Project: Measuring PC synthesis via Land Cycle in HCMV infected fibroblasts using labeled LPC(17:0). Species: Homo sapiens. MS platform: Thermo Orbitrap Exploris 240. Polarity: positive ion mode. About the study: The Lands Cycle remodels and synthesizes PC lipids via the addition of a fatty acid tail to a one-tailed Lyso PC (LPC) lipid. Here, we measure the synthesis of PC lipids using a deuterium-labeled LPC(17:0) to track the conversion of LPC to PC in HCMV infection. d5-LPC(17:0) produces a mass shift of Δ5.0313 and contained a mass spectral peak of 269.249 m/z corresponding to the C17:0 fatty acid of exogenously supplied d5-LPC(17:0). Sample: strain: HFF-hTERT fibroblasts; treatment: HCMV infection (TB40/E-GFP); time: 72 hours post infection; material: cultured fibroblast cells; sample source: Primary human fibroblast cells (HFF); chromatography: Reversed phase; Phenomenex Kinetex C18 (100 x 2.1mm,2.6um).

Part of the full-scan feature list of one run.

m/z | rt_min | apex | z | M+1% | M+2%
920.914 | 14.89 | 3.0e5 | 1 | 71 | 26
369.352 | 14.89 | 2.5e5 | 1 | 36 | -
906.898 | 14.89 | 6.0e4 | 1 | 64 | -
841.776 | 14.90 | 2.5e5 | 1 | 74 | 19
1536.418 | 14.90 | 1.2e5 | 2 | 103 | -
904.832 | 14.97 | 8.8e4 | - | - | -
946.930 | 14.97 | 6.2e4 | - | - | -
862.836 | 14.97 | 5.2e4 | - | - | -
1573.428 | 14.99 | 9.7e4 | 2 | 129 | -
209.117 | 15.00 | 6.5e5 | - | - | -
878.816 | 15.07 | 9.6e4 | - | - | -
676.556 | 15.07 | 6.2e4 | - | - | -
420.319 | 15.07 | 5.2e4 | - | - | -
906.258 | 15.07 | 4.9e4 | - | - | -
1610.438 | 15.08 | 8.1e4 | 2 | 139 | -
1034.983 | 15.10 | 8.0e4 | 1 | 66 | -
1331.250 | 15.14 | 2.1e5 | 1 | 94 | 66
1415.342 | 15.14 | 5.7e4 | 1 | 107 | -
1336.205 | 15.15 | 6.0e4 | 1 | 69 | -
1647.449 | 15.18 | 5.8e4 | 2 | 185 | -
1651.445 | 15.18 | 5.4e4 | - | - | -
517.447 | 15.19 | 1.1e5 | - | - | -
904.832 | 15.19 | 7.3e4 | - | - | -
209.117 | 15.21 | 6.4e5 | - | - | -
492.425 | 15.23 | 8.2e4 | - | - | -
1684.956 | 15.25 | 8.1e4 | 2 | 219 | -
1684.457 | 15.25 | 8.0e4 | - | - | -
369.351 | 15.25 | 6.2e4 | - | - | -
948.946 | 15.26 | 1.5e5 | 1 | 69 | -
869.807 | 15.26 | 9.9e4 | 1 | 60 | -
864.852 | 15.27 | 1.7e5 | 1 | 68 | -
531.462 | 15.27 | 8.0e4 | - | - | -
209.117 | 15.32 | 6.0e5 | - | - | -
1721.968 | 15.33 | 9.6e4 | 2 | 133 | -
962.910 | 15.36 | 7.2e4 | - | - | -
878.817 | 15.42 | 8.4e4 | - | - | -
968.863 | 15.42 | 5.5e4 | - | - | -
904.832 | 15.45 | 8.3e4 | - | - | -
970.878 | 15.45 | 5.0e4 | - | - | -
1796.485 | 15.47 | 8.0e4 | 2 | 135 | -
